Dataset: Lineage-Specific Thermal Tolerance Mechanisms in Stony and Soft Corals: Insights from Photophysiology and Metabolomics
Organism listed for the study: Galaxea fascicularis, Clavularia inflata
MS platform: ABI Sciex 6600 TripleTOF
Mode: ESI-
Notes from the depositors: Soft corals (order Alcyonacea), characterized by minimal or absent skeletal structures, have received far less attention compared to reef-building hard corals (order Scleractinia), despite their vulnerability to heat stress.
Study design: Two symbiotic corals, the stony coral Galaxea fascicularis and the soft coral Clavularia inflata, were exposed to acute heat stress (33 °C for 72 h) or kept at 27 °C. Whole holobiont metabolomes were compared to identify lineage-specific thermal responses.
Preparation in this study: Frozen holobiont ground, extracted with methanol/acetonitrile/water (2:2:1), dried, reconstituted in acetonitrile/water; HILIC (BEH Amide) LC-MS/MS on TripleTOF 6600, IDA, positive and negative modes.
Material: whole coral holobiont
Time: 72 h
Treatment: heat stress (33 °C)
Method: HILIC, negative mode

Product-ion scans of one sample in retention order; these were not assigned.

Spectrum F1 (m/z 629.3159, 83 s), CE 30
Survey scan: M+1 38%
43.0188 1
45.0352 9
89.0237 42
117.0188 100
275.1982 3
555.2748 1

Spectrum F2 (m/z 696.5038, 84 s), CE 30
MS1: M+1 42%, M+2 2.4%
614.4504 2
669.4971 62
696.5071 100

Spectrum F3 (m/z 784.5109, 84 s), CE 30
89.0236 1
148.0079 6
272.1234 1
327.2337 1
385.1164 1
696.5060 5
737.5295 5
748.5340 48
748.5908 1
751.5424 2
784.5105 100

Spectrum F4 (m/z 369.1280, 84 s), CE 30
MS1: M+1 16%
83.0118 9
97.0000 16
98.0057 48
117.0438 6
126.0561 62
132.0113 59
138.0603 14
140.0168 100
141.9944 7
152.0018 7
157.0401 50
180.0291 23
182.0289 16
188.0329 11
189.0667 8
212.0527 14
226.0631 12
234.0766 15

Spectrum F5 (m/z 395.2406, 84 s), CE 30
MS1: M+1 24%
59.0147 18
61.9901 14
73.0313 15
85.0313 16
87.0102 22
99.0438 53
109.0632 31
124.0065 33
127.0406 67
137.0562 21
144.0674 14
152.0424 36
177.0658 16
183.1038 48
227.1203 27
247.0100 19
247.1350 42
395.2378 100

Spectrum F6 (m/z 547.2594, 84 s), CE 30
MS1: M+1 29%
59.0126 2
66.0012 4
111.0087 36
112.0379 31
136.0088 11
148.0062 33
251.1997 83
253.0922 29
275.1907 11
275.2069 11
279.1224 11
288.1613 98
300.1631 8
314.1450 20
332.1450 91
413.1968 14
422.1778 100
474.2079 34

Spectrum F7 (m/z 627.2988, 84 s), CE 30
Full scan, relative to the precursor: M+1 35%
43.0194 2
45.0347 6
61.9900 3
89.0245 50
112.0399 1
116.9277 3
117.0184 100
245.0532 1
331.2571 1
412.1805 2
627.2909 38

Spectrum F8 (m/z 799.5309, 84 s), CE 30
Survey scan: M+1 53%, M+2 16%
61.9889 100
148.0054 3
307.1907 19
684.5231 2
739.5440 13
748.5112 17
772.5240 12
782.4479 4
799.5366 47

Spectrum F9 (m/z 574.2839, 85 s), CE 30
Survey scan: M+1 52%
61.9884 100
112.0191 3
148.0067 9
156.0637 8
170.0494 4
185.0417 14
185.0594 3
210.0363 6
224.0954 6
226.0668 7
253.0922 6
275.2040 3
276.2047 13
277.2165 25
278.2240 23
324.0273 7
367.1144 8
385.1199 13

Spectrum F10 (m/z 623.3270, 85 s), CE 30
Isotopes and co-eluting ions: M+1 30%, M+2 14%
61.9869 2
111.0200 72
148.0047 3
177.0658 4
253.0933 34
283.2375 8
283.2581 2
309.2248 8
327.2303 100
337.1013 1
349.0979 2
579.2263 13
579.2533 11

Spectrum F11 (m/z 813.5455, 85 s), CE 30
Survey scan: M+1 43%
61.9888 100
739.5101 3
750.5413 1
750.5605 3
753.5729 31
786.5454 1
786.5769 4
813.5480 38

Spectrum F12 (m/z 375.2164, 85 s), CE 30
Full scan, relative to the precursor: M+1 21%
69.0394 21
85.0274 17
89.0262 26
124.0397 35
127.0804 21
132.0116 100
159.0576 8
159.0824 24
175.0178 16
186.0074 42
239.2469 19

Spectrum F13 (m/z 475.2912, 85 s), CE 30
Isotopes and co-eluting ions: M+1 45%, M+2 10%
78.9592 3
152.9966 2
208.0366 1
393.2392 36
448.2820 100
475.2852 1

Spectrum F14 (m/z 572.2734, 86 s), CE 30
61.9883 30
161.0420 2
231.2118 1
232.2082 2
253.0911 13
254.1005 9
255.0988 1
258.0618 5
273.1843 1
274.3347 1
275.2000 58
275.3324 3
276.2044 100
347.2501 2
365.2623 3
365.2773 3

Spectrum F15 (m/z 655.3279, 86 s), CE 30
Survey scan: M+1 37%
45.0358 12
89.0259 16
117.0209 52
143.0318 9
149.0072 4
153.0260 2
163.0165 24
253.0829 21
256.0533 8
275.2017 100
275.3025 3
276.2043 16
301.2131 3
379.1194 12
397.1408 6
628.4443 20
628.4576 12

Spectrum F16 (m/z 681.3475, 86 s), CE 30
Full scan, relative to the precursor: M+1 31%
43.0244 5
45.0359 12
89.0233 43
117.0199 92
142.0868 20
169.0522 16
301.2174 100
377.2400 32
379.1290 24
395.2540 25
397.1394 49

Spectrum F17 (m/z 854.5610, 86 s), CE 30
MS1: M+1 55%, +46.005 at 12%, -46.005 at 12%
43.0189 1
45.0328 2
75.0092 1
89.0243 9
102.9994 1
116.9303 2
117.0198 47
303.2346 2
556.4644 9
736.5397 100
750.5466 12
780.5472 3
780.5889 67
854.5635 35

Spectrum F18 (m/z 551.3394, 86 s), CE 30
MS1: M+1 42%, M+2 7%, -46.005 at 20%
59.0159 1
235.0798 2
253.0917 9
254.2231 1
255.2320 100
491.3181 1

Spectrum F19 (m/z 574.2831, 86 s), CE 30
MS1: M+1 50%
45.9939 2
61.9889 100
63.9926 1
156.0655 7
162.0177 2
185.0436 9
226.0694 2
253.0917 8
254.0990 3
255.0954 2
275.2012 13
276.2074 2
277.2149 16
278.2183 20
367.1095 10
367.1213 2
367.1427 2
385.1230 11

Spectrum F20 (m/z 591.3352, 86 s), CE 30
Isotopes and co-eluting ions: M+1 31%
78.9185 4
150.0006 2
156.0693 4
295.2564 8
345.2479 5
393.2410 14
478.2979 6
514.2893 33
532.2805 8
532.3186 6
564.3259 100
564.3654 4
591.3358 69

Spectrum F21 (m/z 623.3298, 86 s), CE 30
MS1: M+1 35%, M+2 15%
41.9992 1
111.0195 100
112.0384 1
148.0039 2
253.0911 22
283.2447 9
327.2274 44
399.1331 3
579.2618 7
623.3257 1

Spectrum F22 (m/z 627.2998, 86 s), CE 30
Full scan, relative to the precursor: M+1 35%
43.0198 1
45.0343 5
61.9866 2
89.0237 47
99.9228 1
116.9265 2
117.0193 100
253.0800 1
253.0974 3

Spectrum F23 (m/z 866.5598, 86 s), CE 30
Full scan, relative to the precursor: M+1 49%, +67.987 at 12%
89.0245 6
116.9309 2
117.0183 45
179.0507 3
708.4950 2
748.4844 8
748.5347 100
792.5410 13
792.5726 2
839.5670 20
866.5632 46

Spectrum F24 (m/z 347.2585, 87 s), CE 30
57.0352 4
59.0148 11
61.9879 4
66.0018 12
71.0548 8
97.0250 24
97.0665 15
110.0385 10
112.0409 100
113.0448 16
114.9363 11
143.0268 12
248.9747 67
248.9884 12

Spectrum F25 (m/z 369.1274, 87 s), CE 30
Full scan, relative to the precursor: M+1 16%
65.9952 3
98.0056 9
98.0253 11
108.0070 6
111.0214 3
112.0409 4
126.0549 100
128.0184 5
132.0137 18
138.0256 4
138.0512 12
140.0164 60
141.9970 8
155.0350 5
157.0388 34
189.0581 7
204.0680 9
212.0599 7

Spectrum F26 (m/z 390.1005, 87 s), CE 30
59.0154 23
66.0002 50
75.0085 100
95.0557 19
97.0334 41
103.0021 88
109.0277 37
112.0385 33
124.0066 22
137.0610 32
138.0527 25
139.0434 19
147.0829 19
153.0311 49
175.0475 21
177.0849 58
201.1406 28
228.0780 60

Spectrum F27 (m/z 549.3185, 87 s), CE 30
59.0124 1
235.0814 3
253.0982 9
253.2156 100
275.1929 8
284.0547 5
359.2051 2
464.3086 9
549.3164 12

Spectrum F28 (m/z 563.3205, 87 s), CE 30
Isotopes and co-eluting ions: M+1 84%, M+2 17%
136.0075 26
142.0442 7
148.0077 7
156.0671 4
161.0437 8
163.0181 42
164.0220 5
249.0905 5
253.0895 93
281.2531 10
283.2425 44
309.2225 4
327.2343 100
456.2436 13
464.2908 13

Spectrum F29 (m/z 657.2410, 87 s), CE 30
89.0250 19
117.0188 19
140.0134 13
218.0479 14
223.0728 6
276.2086 8
277.2164 15
303.2273 10
471.2136 13
577.2426 100
577.2761 12
630.4407 26

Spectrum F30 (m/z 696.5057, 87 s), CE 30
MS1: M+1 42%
614.4524 5
614.4813 1
657.4962 3
669.4956 70
669.5662 2
696.5069 100

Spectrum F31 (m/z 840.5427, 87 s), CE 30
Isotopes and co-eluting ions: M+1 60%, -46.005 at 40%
103.0012 37
303.2356 16
669.4659 14
669.5040 29
696.4960 56
696.5336 5
736.5385 100
766.5460 10
780.5870 15
840.5349 5
840.5536 40

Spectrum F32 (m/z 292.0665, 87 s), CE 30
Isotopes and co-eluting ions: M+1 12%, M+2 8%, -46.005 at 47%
71.0169 1
75.0099 100
97.0333 2
103.0042 44
124.0105 4
143.0362 5
161.0444 3
175.0624 1
217.0760 2

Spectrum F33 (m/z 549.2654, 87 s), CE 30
112.0399 3
163.0216 2
251.1972 4
253.0935 19
253.2146 100
253.2643 3
332.1484 2
360.2255 1
464.3195 5
487.2225 4

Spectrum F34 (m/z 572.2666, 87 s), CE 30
61.9885 25
112.0369 1
161.0439 1
231.2116 1
253.0913 15
254.0923 8
258.0588 3
274.1826 1
275.1995 69
276.2039 100
347.2547 1
365.2722 2

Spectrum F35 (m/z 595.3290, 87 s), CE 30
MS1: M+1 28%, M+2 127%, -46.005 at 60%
75.0091 52
103.0035 100
156.0580 20
275.1978 5
280.1176 5

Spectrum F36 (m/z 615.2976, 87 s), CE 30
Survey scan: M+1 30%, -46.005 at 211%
75.0082 37
103.0033 100
148.0081 2
275.2012 7
301.0707 5
539.1943 4
553.2291 9

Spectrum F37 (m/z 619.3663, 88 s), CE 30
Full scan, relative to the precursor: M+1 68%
103.0014 1
413.2112 4
421.2638 5
542.3241 6
560.3002 3
560.3267 1
560.3533 3
587.3588 3
592.3567 100
619.3741 85

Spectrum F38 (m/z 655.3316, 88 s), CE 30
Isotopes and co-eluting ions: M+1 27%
45.0337 6
89.0257 12
117.0203 30
136.0075 6
148.0039 6
153.0348 3
161.0422 4
163.0190 7
177.0594 3
235.0804 2
253.0869 16
253.1004 3
275.2017 100
301.2169 6
397.1284 9
465.3257 5
533.1649 12
619.3679 2

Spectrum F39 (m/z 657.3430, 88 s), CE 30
117.0200 25
148.0008 8
277.2193 14
303.2271 7
377.2339 8
577.2403 100
577.2693 6

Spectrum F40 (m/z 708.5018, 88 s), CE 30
71.0181 2
101.0214 4
119.0345 5
148.0094 8
149.0441 2
216.0936 8
505.4420 6
528.4204 10
528.4430 10
537.2782 13
546.4392 10
657.4803 4
657.5056 37
708.4962 100

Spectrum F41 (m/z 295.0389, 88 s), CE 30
43.0175 1
45.0351 4
57.0341 2
59.0148 3
61.9886 100
66.0004 2
75.0119 1
84.0069 2
89.0238 2
98.0214 2
102.9842 6
115.0055 1
117.0172 1
142.0121 1
169.9866 4
214.9572 2
215.1588 2

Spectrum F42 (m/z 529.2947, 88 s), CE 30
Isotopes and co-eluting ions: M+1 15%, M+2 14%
136.0085 14
153.0147 28
253.0878 16
255.2377 50
275.1972 16
447.2877 47
502.3316 100

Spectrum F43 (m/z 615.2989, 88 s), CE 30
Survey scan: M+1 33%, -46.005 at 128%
75.0082 30
103.0031 100
105.0092 1
275.2029 4
497.2881 2

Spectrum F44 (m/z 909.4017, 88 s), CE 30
148.0034 24
149.0080 2
156.0684 5
253.2151 7
379.1158 12
397.1269 17
399.1392 100
633.3313 4
651.3681 27
655.3271 28
720.5121 15
733.4911 19
791.5596 12
877.5055 21

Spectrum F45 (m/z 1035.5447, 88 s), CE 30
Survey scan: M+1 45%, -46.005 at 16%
75.0107 2
103.0035 28
240.0485 3
379.1167 18
655.3083 3
655.3444 8
748.5283 6
909.4630 3
931.5508 19
931.5787 6
1035.5526 100

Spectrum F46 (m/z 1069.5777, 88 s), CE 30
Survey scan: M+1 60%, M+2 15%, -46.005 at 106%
41.9974 3
111.0187 100
275.2117 7
301.2241 27
655.3101 41
673.3455 10
681.3402 72
944.6793 24
1009.5582 13
1009.6072 13
1069.5745 26

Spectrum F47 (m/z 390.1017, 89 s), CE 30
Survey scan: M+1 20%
59.0164 9
65.9972 5
75.0083 100
89.0248 5
103.0034 93
109.0308 25
112.0385 32
112.0491 5
125.0597 8
137.0607 7
139.0359 7
153.0333 9
155.0655 7
155.0760 4
159.0842 12
185.0974 8
219.1177 14
228.0804 34

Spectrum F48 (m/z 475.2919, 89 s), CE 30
78.9586 3
152.9938 2
208.0387 2
239.2391 1
375.2296 1
393.2404 35
448.2840 100
475.2900 2

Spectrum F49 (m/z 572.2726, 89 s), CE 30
59.0154 2
61.9884 29
231.2164 2
235.0861 1
253.0921 16
254.0962 5
255.2357 1
258.0606 2
275.2017 57
276.2042 100
347.2565 3
365.2662 3
545.3292 1

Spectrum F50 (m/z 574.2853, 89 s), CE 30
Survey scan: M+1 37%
61.9886 100
148.0075 2
156.0652 4
185.0489 4
210.0443 3
228.7517 1
253.0877 2
253.1019 2
254.0963 3
275.1989 3
276.2028 6
277.2137 10
278.2187 15
342.1263 1
365.2643 3
367.1056 2
367.1244 2
385.1221 10

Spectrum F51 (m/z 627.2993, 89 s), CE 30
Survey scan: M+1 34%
43.0191 2
45.0347 10
89.0241 49
111.0227 1
116.9286 2
117.0193 100
253.0934 2
273.1988 1

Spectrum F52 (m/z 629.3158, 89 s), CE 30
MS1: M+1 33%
43.0189 1
45.0353 10
89.0241 47
116.9291 2
117.0192 100
119.0207 1
253.0856 2
275.1995 3

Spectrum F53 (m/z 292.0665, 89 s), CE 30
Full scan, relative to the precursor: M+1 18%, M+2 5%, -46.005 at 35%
71.0148 1
75.0087 100
97.0272 2
103.0036 46
113.0218 1
125.0211 1
143.0326 4
161.0439 5

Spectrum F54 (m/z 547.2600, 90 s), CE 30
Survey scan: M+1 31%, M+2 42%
72.9959 4
111.0088 25
112.0391 22
148.0071 17
249.1779 13
251.1997 100
253.0966 25
261.1079 6
279.1209 24
288.1587 64
299.0397 6
332.1485 88
332.1604 23
332.1816 4
413.1998 7
422.1780 62
462.2786 20
485.2312 22

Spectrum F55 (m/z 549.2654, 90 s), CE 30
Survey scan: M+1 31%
59.0141 2
122.9796 2
163.0153 3
235.0836 2
251.2004 6
253.0888 18
253.1067 2
253.1894 2
253.2158 100
253.2391 2
279.1190 2
333.1606 3
464.3004 15

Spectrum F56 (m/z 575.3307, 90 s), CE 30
61.9890 100
62.9840 2
148.0051 7
156.0719 2
185.0482 4
253.0961 13
277.2154 8
278.2146 14
279.2093 3
279.2299 71
367.1077 1
459.1541 5

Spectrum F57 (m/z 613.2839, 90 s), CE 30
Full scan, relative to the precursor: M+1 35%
72.9971 1
75.0075 43
103.0028 100
253.0932 3
273.1825 4
555.2756 2

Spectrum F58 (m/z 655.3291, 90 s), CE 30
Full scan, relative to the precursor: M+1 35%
45.0369 4
89.0227 13
117.0201 25
126.0613 3
136.0114 3
148.0061 9
153.0295 3
163.0147 8
253.0909 21
273.1854 6
275.2013 100
279.1190 5
300.0659 3
301.2143 6
379.1194 3
466.3006 5
466.3218 13
511.2698 3

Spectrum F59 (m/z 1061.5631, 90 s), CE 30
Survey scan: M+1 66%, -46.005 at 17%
75.0091 1
103.0028 25
275.2024 4
301.2083 2
379.1126 2
655.3302 4
681.3455 1
681.3639 2
957.5109 3
957.5341 2
957.5623 9
957.5953 6
1061.5676 100

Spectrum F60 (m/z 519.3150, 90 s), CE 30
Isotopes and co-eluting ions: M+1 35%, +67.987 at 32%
112.0421 4
142.0483 8
152.9956 9
210.0569 3
232.0629 13
283.2635 100
437.2652 9
492.3135 92
